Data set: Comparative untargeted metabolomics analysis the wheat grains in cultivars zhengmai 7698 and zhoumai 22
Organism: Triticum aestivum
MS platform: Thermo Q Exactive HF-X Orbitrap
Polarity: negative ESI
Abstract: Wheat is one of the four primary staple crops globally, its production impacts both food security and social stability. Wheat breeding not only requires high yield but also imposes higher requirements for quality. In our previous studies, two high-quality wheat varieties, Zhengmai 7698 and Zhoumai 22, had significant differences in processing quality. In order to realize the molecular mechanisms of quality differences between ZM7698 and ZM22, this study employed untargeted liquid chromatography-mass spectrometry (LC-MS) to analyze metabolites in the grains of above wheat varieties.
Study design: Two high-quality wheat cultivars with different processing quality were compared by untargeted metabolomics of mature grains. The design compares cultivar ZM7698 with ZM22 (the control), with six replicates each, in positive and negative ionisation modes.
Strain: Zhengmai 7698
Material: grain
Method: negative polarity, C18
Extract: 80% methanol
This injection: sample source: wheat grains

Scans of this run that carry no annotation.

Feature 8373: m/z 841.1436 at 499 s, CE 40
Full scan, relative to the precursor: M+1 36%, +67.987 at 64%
62.443: 199
94.587: 92
107.115: 80
145.344: 86
213.598: 999
213.624: 689
300.979: 369
323.602: 100

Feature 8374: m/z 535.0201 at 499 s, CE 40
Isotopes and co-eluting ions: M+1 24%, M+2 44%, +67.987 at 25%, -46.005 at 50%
51.012: 238
218.089: 999
218.116: 949
300.994: 645
535.013: 753

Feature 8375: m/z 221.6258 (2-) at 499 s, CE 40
55.177: 73
104.996: 95
141.183: 71
141.200: 87
154.992: 686
180.993: 83
192.991: 100
200.999: 122
206.024: 104
214.628: 154
214.650: 999
256.485: 73
274.486: 70
291.757: 83
300.988: 290
304.270: 74
349.640: 79
381.795: 80

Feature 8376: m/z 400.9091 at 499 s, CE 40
112.985: 999
214.748: 171
265.151: 363
300.962: 225
301.002: 310
322.190: 172
323.239: 206
355.185: 261

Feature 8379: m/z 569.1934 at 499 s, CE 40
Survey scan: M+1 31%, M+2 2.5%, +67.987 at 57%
112.985: 999
168.989: 118
180.972: 119
218.990: 51
248.963: 50
268.989: 78
297.243: 436
300.981: 124
318.984: 80
365.230: 392
433.222: 71

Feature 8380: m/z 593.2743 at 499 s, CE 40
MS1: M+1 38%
51.047: 62
78.958: 320
96.969: 71
126.014: 67
152.995: 630
204.911: 60
214.930: 852
223.003: 60
241.015: 170
277.217: 373
300.988: 253
527.762: 61
590.616: 63
593.273: 999

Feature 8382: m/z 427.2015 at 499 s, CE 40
86.986: 55
112.985: 297
154.973: 116
215.784: 50
215.804: 228
222.961: 176
290.952: 71
300.978: 60
351.190: 97
353.207: 32
381.144: 32
381.196: 999
425.190: 40
427.204: 42

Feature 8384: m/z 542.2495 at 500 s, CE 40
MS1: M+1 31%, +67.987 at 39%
108.022: 74
151.092: 75
213.809: 999
213.835: 385
277.216: 454
300.978: 357
474.262: 450

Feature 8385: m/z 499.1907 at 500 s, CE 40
110.975: 310
112.984: 752
114.988: 171
125.078: 135
130.984: 363
158.977: 999
180.922: 143
195.140: 192
226.969: 637
294.959: 395
295.231: 169
300.982: 641
363.220: 411
400.412: 171

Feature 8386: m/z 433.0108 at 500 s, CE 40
112.985: 801
297.243: 999
300.977: 116
301.018: 37
365.231: 924
433.013: 66

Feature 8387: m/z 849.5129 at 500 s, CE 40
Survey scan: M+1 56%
85.095: 256
264.959: 302
301.003: 999
709.928: 277

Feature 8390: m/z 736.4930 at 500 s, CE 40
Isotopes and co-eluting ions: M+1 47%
78.958: 569
152.995: 580
277.217: 715
279.233: 999
300.978: 159
301.021: 54
720.967: 34
736.493: 641

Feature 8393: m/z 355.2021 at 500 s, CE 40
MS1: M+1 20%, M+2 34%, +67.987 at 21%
52.915: 23
190.992: 25
196.247: 26
205.163: 26
218.985: 56
274.999: 25
285.685: 25
290.943: 28
297.244: 347
300.973: 71
301.014: 70
314.993: 69
334.998: 36
355.203: 999

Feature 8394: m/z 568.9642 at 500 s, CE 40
112.985: 999
168.989: 93
180.973: 127
214.862: 45
214.888: 224
218.988: 39
248.964: 81
268.988: 57
297.244: 473
301.007: 37
318.980: 40
365.231: 453
433.225: 56

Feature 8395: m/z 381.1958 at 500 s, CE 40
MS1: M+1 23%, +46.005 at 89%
146.962: 20
174.958: 29
176.962: 33
183.104: 27
300.995: 92
313.243: 17
327.132: 16
329.148: 29
331.159: 51
333.180: 26
340.990: 21
347.158: 21
349.171: 53
351.186: 177
353.201: 46
360.997: 21
379.188: 44
381.196: 999

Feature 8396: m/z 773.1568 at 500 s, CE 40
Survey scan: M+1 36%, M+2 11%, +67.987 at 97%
57.991: 74
98.073: 75
112.986: 75
213.834: 999
213.861: 281
301.001: 305
454.253: 84
613.943: 75

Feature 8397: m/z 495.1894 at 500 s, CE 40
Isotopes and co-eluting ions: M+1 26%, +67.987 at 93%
86.986: 72
112.985: 372
146.960: 186
154.975: 98
174.955: 307
213.776: 52
213.803: 119
213.841: 265
213.876: 51
216.150: 99
216.172: 172
216.194: 109
222.964: 134
290.949: 250
300.979: 100
351.190: 51
381.196: 999
427.207: 129

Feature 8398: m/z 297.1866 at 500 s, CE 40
251.238: 314
279.233: 425
295.228: 223
297.190: 999

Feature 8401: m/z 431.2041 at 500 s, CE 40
55.061: 94
110.975: 960
112.985: 746
114.988: 195
130.984: 321
140.964: 138
152.996: 134
158.978: 999
159.002: 125
226.966: 650
282.998: 143
295.232: 354
300.994: 572
350.989: 110
363.214: 516
385.196: 128
410.997: 100
420.699: 100

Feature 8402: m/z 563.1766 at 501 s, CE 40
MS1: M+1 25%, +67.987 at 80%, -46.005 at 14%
86.986: 124
112.985: 836
146.961: 512
154.975: 185
174.956: 795
222.964: 259
242.945: 157
273.109: 88
290.950: 504
300.989: 538
381.197: 999
381.248: 103
427.205: 202
449.190: 334
495.195: 144

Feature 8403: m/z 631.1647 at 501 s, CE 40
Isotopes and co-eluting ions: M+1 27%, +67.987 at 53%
83.952: 162
174.957: 225
216.154: 720
216.175: 834
216.194: 305
300.991: 999
388.858: 197
417.313: 247

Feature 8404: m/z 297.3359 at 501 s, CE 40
251.238: 893
279.233: 999
295.227: 632

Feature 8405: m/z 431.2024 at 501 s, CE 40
98.996: 87
110.975: 910
112.985: 688
114.989: 184
130.984: 402
152.996: 164
158.978: 999
200.191: 96
226.966: 487
295.231: 356
300.986: 375
320.880: 107
363.216: 443
410.994: 117

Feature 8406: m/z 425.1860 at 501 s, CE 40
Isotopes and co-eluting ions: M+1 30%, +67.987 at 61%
55.983: 60
104.954: 128
112.985: 89
127.893: 60
146.962: 71
148.830: 68
174.957: 134
288.939: 141
300.984: 517
357.203: 68
364.994: 92
379.187: 131
384.998: 116
425.187: 999

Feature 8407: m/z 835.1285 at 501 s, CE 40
68.039: 150
108.969: 157
300.991: 999
348.732: 210
353.884: 174
748.198: 198

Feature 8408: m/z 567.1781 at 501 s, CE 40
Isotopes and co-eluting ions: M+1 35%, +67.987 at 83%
110.975: 247
112.984: 999
130.984: 297
158.978: 632
180.974: 151
226.968: 292
301.001: 603
363.217: 129
377.369: 118
446.988: 138
498.662: 107
527.361: 110

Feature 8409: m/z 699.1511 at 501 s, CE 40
71.014: 237
300.997: 999
323.403: 276
497.118: 268
519.128: 290

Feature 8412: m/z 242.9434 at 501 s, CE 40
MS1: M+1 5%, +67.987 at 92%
118.965: 150
146.960: 727
174.955: 999

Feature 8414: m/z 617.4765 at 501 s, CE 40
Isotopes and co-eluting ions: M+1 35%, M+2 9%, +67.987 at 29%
62.042: 31
159.062: 38
297.243: 999
300.996: 267
317.213: 66
617.479: 412

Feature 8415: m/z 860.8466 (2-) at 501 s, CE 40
125.490: 111
300.986: 999
340.090: 116
711.472: 235
767.066: 135
961.553: 136
1497.660: 132

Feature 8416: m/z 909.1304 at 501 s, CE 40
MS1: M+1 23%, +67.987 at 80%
101.876: 146
216.141: 235
216.161: 597
216.182: 558
216.204: 183
300.935: 148
300.991: 999
338.754: 146
541.265: 164
586.185: 150

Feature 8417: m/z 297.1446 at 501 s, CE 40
251.238: 799
279.233: 999
295.233: 661

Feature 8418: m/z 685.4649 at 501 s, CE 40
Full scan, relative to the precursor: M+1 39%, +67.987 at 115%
214.766: 161
215.230: 999
215.257: 664
297.248: 507
300.990: 526
365.236: 266
365.443: 153

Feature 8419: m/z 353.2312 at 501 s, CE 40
55.983: 52
65.943: 53
67.048: 53
96.959: 298
98.004: 52
120.962: 196
148.956: 622
163.114: 124
177.093: 100
180.044: 109
216.943: 321
266.988: 70
284.934: 104
285.243: 999
292.986: 61
300.988: 417
312.998: 93
332.994: 56

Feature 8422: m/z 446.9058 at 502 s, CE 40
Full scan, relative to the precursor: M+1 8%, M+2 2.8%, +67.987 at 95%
118.966: 40
146.960: 416
174.955: 999
215.870: 95
242.944: 437
310.932: 75

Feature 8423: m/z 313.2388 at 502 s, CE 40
91.022: 119
146.962: 99
174.957: 100
176.962: 102
178.994: 64
215.834: 104
215.867: 290
216.142: 84
216.163: 227
216.184: 187
216.991: 76
251.240: 103
252.991: 100
273.001: 190
292.985: 78
295.226: 272
301.002: 114
313.239: 999

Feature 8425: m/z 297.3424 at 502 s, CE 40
251.239: 999
279.234: 875
295.232: 615

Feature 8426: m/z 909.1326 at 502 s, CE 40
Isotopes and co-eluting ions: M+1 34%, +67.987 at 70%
89.896: 153
123.884: 133
260.753: 135
288.694: 140
300.981: 999
301.022: 274
367.945: 140
538.602: 152
563.415: 146
626.657: 151
709.877: 356
737.476: 144

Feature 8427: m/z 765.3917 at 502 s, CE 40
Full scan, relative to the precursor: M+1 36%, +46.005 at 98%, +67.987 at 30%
56.972: 183
179.059: 176
301.006: 999
503.178: 276
709.783: 231
709.906: 394

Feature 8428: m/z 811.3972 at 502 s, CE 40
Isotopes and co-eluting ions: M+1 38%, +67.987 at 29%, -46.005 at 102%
77.991: 250
159.100: 226
295.715: 224
300.968: 691
301.011: 999
416.790: 249
617.773: 253
709.906: 359
710.018: 270

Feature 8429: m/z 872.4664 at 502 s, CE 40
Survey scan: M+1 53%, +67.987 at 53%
62.178: 177
62.500: 394
130.233: 171
193.698: 182
300.976: 999
301.017: 387
709.977: 470

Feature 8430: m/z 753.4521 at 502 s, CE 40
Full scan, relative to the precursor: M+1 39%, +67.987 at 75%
70.891: 228
110.956: 264
297.248: 357
300.967: 511
301.009: 999
550.435: 254

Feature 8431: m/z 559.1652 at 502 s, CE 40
78.054: 58
78.072: 55
102.956: 320
114.081: 62
129.892: 64
218.952: 59
218.985: 87
253.095: 109
277.217: 999
300.969: 116
327.740: 69
355.209: 83

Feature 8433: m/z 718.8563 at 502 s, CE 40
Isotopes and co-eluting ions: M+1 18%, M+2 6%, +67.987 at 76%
62.396: 181
62.399: 244
215.405: 999
215.431: 654
300.990: 486
698.626: 172

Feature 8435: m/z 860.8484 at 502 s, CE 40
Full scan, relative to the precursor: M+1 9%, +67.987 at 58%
71.941: 159
300.993: 999
355.714: 155
569.703: 194

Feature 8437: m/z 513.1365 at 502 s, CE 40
96.959: 314
104.953: 228
112.985: 89
141.145: 35
174.956: 56
213.774: 57
216.151: 107
216.173: 207
216.195: 96
240.932: 145
253.096: 74
277.217: 274
300.992: 200
308.920: 47
309.137: 40
309.174: 999
377.167: 142
395.928: 46

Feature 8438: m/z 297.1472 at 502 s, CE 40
214.220: 999
251.237: 326
279.237: 283
295.231: 233

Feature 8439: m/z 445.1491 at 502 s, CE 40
96.959: 286
104.953: 232
110.976: 73
112.985: 53
172.942: 66
173.145: 32
174.957: 46
177.094: 104
240.934: 111
245.751: 36
300.971: 142
301.015: 77
309.174: 999
309.283: 62
324.999: 38
377.167: 102

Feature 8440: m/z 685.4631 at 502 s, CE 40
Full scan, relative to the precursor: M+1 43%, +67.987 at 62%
68.904: 262
91.123: 256
93.917: 276
108.095: 275
300.971: 999
301.014: 746
365.236: 392

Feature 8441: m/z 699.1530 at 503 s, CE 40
104.056: 125
113.908: 129
146.960: 141
301.000: 999
416.185: 126
417.117: 133

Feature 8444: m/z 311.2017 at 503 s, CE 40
96.959: 56
98.955: 191
98.963: 31
118.965: 83
146.960: 522
149.096: 104
174.955: 999
183.011: 171
242.943: 80
300.987: 32

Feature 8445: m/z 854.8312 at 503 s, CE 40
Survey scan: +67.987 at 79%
84.957: 130
140.138: 136
215.965: 521
215.992: 999
301.000: 430
704.853: 141
719.823: 171

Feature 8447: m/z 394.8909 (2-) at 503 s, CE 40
56.572: 121
62.489: 323
74.151: 133
78.959: 137
96.960: 177
102.948: 676
107.136: 131
146.938: 990
153.170: 118
174.958: 129
190.928: 999
258.918: 279
260.700: 137
277.871: 125
300.989: 945
442.262: 129
518.551: 131
710.568: 249

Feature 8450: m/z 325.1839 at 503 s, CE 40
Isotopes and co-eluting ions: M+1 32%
72.958: 34
78.035: 33
84.995: 31
178.995: 43
183.011: 220
197.029: 111
256.988: 33
257.214: 99
264.991: 91
271.877: 38
276.991: 42
285.000: 44
300.980: 249
304.989: 114
325.184: 999

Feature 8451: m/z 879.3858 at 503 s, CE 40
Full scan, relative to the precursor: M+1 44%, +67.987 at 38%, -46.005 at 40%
103.091: 136
163.179: 183
300.974: 999
301.016: 407
421.509: 197
709.952: 519

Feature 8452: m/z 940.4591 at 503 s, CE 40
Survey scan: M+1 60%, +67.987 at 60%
182.829: 141
300.979: 999
432.835: 163
709.645: 344
819.104: 163

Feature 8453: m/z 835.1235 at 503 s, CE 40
128.981: 364
154.916: 304
300.975: 999
301.030: 394
366.833: 283

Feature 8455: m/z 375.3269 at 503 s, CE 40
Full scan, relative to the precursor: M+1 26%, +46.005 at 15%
79.054: 5
81.033: 18
102.956: 13
122.038: 10
300.972: 10
301.015: 6
331.342: 9
333.316: 67
375.327: 999

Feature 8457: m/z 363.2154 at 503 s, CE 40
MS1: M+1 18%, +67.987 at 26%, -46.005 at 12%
114.988: 161
130.983: 443
158.978: 945
171.102: 135
195.141: 73
214.237: 391
226.966: 318
270.806: 30
277.218: 253
295.228: 999
300.984: 124
302.991: 48
317.211: 146
322.994: 60
343.005: 32
363.216: 795

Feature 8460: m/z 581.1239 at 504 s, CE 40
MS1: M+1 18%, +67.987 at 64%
96.960: 240
104.954: 265
112.977: 62
112.986: 191
123.090: 64
137.889: 78
172.944: 62
208.800: 61
214.127: 654
214.153: 255
240.932: 183
248.965: 75
301.003: 222
308.921: 198
309.173: 999
377.160: 419
561.456: 68

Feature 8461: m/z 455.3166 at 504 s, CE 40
101.973: 57
112.984: 471
114.990: 190
180.973: 73
227.204: 105
248.963: 126
250.968: 123
290.991: 61
300.976: 233
301.017: 116
411.333: 225
455.320: 999

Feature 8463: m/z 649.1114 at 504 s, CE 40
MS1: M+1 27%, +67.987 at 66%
300.998: 999
309.179: 257
342.282: 181
521.681: 195

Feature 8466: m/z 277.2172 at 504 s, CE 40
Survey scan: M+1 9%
52.980: 17
120.098: 19
121.029: 62
192.990: 42
209.862: 17
216.992: 53
217.909: 32
217.935: 81
219.176: 25
228.991: 34
236.997: 26
256.986: 50
277.217: 999

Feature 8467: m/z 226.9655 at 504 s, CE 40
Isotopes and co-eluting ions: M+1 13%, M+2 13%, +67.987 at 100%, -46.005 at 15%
70.998: 54
86.993: 86
92.995: 39
102.987: 112
114.988: 164
130.983: 824
140.996: 54
142.993: 88
158.978: 999
163.000: 91
178.992: 97
181.073: 35
206.990: 79
210.975: 46
216.013: 198

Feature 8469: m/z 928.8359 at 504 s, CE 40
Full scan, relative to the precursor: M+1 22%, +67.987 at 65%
158.994: 485
242.045: 542
300.970: 999
301.009: 958
361.765: 769

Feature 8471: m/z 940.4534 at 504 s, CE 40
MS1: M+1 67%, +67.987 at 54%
128.831: 442
186.166: 470
189.197: 463
301.002: 999
306.083: 401
570.533: 474

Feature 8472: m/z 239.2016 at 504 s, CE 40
91.022: 39
102.956: 999
112.986: 72
190.994: 60
199.001: 40
218.989: 60
223.028: 466
239.202: 533

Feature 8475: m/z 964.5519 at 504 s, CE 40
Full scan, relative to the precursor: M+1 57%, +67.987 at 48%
89.121: 193
120.834: 202
158.852: 241
300.922: 235
300.981: 999
301.038: 407
668.756: 230
807.896: 258

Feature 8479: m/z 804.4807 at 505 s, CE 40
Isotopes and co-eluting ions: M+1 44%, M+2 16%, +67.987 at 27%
78.066: 179
78.958: 259
98.891: 168
152.996: 264
213.762: 506
224.890: 205
229.972: 210
277.221: 486
279.233: 999
294.068: 199
301.007: 679
736.497: 260

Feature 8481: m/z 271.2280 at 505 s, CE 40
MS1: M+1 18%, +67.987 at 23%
138.003: 19
157.000: 23
166.994: 22
186.999: 26
196.229: 20
202.994: 34
204.992: 74
225.106: 22
225.222: 110
250.997: 58
269.220: 20
271.228: 999

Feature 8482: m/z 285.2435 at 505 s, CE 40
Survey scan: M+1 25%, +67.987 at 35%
78.958: 49
120.961: 115
148.957: 261
178.995: 70
216.754: 139
216.946: 55
216.992: 70
244.987: 76
264.988: 128
267.200: 27
285.244: 999

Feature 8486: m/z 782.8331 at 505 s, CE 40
56.954: 253
78.055: 289
79.032: 251
104.872: 304
300.948: 304
301.007: 999
413.834: 333
453.120: 391
486.301: 358

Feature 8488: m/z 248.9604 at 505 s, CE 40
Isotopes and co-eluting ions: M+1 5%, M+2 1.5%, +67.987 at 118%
112.984: 999
180.972: 32

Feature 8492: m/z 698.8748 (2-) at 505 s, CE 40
102.656: 135
112.984: 188
152.995: 273
197.935: 141
279.233: 621
300.983: 999
365.060: 152
368.090: 166
632.320: 155
711.156: 305
989.240: 167
